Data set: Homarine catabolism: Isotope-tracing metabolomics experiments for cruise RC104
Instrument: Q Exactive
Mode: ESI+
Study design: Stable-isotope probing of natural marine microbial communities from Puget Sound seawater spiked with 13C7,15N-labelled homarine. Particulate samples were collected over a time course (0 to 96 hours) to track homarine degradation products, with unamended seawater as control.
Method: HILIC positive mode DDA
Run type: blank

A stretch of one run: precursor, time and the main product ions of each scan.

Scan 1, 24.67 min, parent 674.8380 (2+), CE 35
466.842 (100), 128.954 (99), 764.739 (34), 446.846 (20), 822.742 (15), 658.775 (9), 870.703 (7), 467.344 (5)

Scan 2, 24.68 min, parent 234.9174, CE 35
128.954 (100)

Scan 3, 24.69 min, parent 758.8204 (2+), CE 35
128.954 (100), 910.695 (72), 870.703 (19), 764.739 (9), 888.714 (5)

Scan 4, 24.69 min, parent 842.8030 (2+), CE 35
572.807 (100), 128.954 (64), 976.667 (33), 1016.660 (27), 1082.631 (13), 870.703 (13), 573.308 (6), 764.739 (5)

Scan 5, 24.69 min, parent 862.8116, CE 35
128.954 (100), 552.811 (81)

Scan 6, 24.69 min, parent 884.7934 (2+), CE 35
592.803 (100), 605.792 (65), 128.954 (63), 552.810 (40), 1082.631 (27), 870.703 (5), 606.294 (4), 446.846 (4)

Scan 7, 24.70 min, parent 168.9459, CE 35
128.954 (100)

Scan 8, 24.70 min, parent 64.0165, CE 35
62.526 (100)

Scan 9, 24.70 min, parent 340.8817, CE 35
128.954 (100), 340.882 (12), 234.918 (8)

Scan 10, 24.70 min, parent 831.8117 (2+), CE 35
552.811 (100), 128.954 (63), 976.668 (47), 870.704 (8), 764.739 (6), 553.313 (5)

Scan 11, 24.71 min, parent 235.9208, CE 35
128.954 (100), 129.957 (97)

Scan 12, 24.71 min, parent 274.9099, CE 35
128.954 (100), 274.910 (7), 234.918 (5)

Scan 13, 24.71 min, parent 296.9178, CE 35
128.954 (100), 214.094 (37), 234.918 (33), 214.106 (5), 252.928 (4)

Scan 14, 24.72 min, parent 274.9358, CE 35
128.954 (100), 234.918 (6)

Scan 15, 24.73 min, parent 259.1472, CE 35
128.954 (100)

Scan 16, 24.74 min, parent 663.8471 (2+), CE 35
446.846 (100), 128.954 (90), 764.739 (37), 658.774 (6), 447.348 (5)

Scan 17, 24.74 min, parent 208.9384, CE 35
128.954 (100)

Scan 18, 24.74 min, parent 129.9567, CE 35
129.957 (100), 62.982 (17)

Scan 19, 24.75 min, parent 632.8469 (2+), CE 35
446.846 (100), 128.954 (71), 764.739 (11), 340.882 (8), 464.857 (6)

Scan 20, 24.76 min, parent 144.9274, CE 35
144.927 (100), 121.966 (2), 62.038 (1)

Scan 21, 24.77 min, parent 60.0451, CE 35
60.045 (100)

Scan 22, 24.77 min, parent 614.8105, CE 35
128.954 (100), 552.810 (29)

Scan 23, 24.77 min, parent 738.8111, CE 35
128.954 (100), 552.810 (39)

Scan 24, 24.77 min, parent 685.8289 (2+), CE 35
128.954 (100), 499.828 (30), 870.703 (30), 888.714 (27), 764.739 (5)

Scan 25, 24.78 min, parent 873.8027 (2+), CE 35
572.807 (100), 128.954 (51), 976.667 (29), 1016.660 (23), 870.703 (12), 1082.632 (12), 573.308 (5)

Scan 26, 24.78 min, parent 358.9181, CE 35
128.954 (100), 340.882 (26), 234.918 (7)

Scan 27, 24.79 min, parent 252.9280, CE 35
128.954 (100), 234.918 (9)

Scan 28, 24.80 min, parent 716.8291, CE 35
128.954 (100), 486.839 (54), 446.846 (21), 499.828 (6), 340.882 (6)

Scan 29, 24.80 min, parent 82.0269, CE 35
71.030 (100), 80.035 (22), 56.966 (8)

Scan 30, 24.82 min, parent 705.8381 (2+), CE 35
466.843 (100), 128.954 (75), 764.739 (30), 446.846 (17), 822.742 (15), 870.703 (7), 658.774 (7), 467.344 (4)

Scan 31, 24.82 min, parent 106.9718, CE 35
57.745 (100), 82.466 (96), 53.630 (93), 55.626 (88), 55.663 (87), 55.488 (86), 62.289 (85), 51.765 (85), 66.375 (84), 87.834 (81), 55.636 (78), 96.245 (77), 79.944 (75), 80.142 (71)

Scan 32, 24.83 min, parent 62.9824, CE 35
62.982 (100), 53.463 (1)

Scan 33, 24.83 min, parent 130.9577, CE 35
130.958 (100), 62.982 (16)

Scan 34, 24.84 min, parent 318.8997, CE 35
128.954 (100), 274.910 (27), 234.918 (5)

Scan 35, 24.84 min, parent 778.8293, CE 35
486.839 (100), 128.954 (61), 446.846 (31), 340.882 (10), 504.849 (6), 213.919 (5)

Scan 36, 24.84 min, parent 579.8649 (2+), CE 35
128.954 (100), 658.775 (43), 393.864 (37)

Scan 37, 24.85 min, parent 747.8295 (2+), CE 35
128.954 (100), 499.828 (78), 870.703 (46), 888.714 (20), 764.739 (9), 500.330 (5), 658.776 (4)

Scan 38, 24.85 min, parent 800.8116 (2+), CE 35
552.810 (100), 128.954 (63), 976.667 (18)

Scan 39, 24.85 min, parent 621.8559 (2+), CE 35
128.954 (100), 413.860 (88), 698.767 (27), 658.775 (27), 213.989 (7), 213.976 (5)

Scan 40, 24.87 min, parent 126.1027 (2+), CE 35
126.103 (100), 109.076 (43), 68.050 (35), 59.061 (33), 217.637 (28), 217.625 (21), 85.051 (18), 86.084 (12), 85.077 (11), 82.066 (11), 70.066 (11), 168.640 (10), 84.056 (10), 58.066 (9), 60.030 (9), 91.353 (9), 70.006 (9), 79.611 (8), 217.083 (8), 70.004 (8), 98.227 (8), 204.193 (8)

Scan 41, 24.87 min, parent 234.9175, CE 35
128.954 (100)

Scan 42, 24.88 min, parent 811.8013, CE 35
128.954 (100), 572.807 (19), 62.982 (13)

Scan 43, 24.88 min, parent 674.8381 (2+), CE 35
466.843 (100), 128.954 (94), 764.739 (30), 446.846 (22), 822.742 (14), 144.928 (10), 658.775 (7), 870.704 (6), 467.344 (5)

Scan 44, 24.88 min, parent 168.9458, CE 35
128.954 (100)

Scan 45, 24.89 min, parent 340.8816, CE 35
128.954 (100), 340.882 (13), 234.918 (9)

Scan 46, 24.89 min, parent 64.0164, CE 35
59.825 (100)

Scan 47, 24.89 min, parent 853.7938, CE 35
128.954 (100), 605.792 (39)

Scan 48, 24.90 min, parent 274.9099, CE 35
128.954 (100), 274.910 (8), 234.918 (6)

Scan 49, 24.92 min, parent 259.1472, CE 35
128.954 (100)

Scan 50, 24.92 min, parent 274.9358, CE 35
128.954 (100), 234.918 (6)

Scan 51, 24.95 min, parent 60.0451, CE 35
60.045 (100)

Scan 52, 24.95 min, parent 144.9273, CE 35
144.927 (100), 72.981 (1), 74.086 (1), 112.004 (1), 132.122 (1), 80.960 (1)

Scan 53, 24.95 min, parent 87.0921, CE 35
70.066 (100), 87.092 (29)

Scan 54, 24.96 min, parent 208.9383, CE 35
128.954 (100)

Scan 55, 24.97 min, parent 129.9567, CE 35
129.957 (100), 62.982 (16)

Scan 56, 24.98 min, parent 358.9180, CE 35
128.954 (100), 340.882 (18), 146.926 (11), 234.918 (8), 215.009 (6)

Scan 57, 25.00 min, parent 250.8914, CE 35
144.927 (100), 128.954 (7)

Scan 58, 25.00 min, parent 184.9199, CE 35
144.927 (100), 128.954 (16)
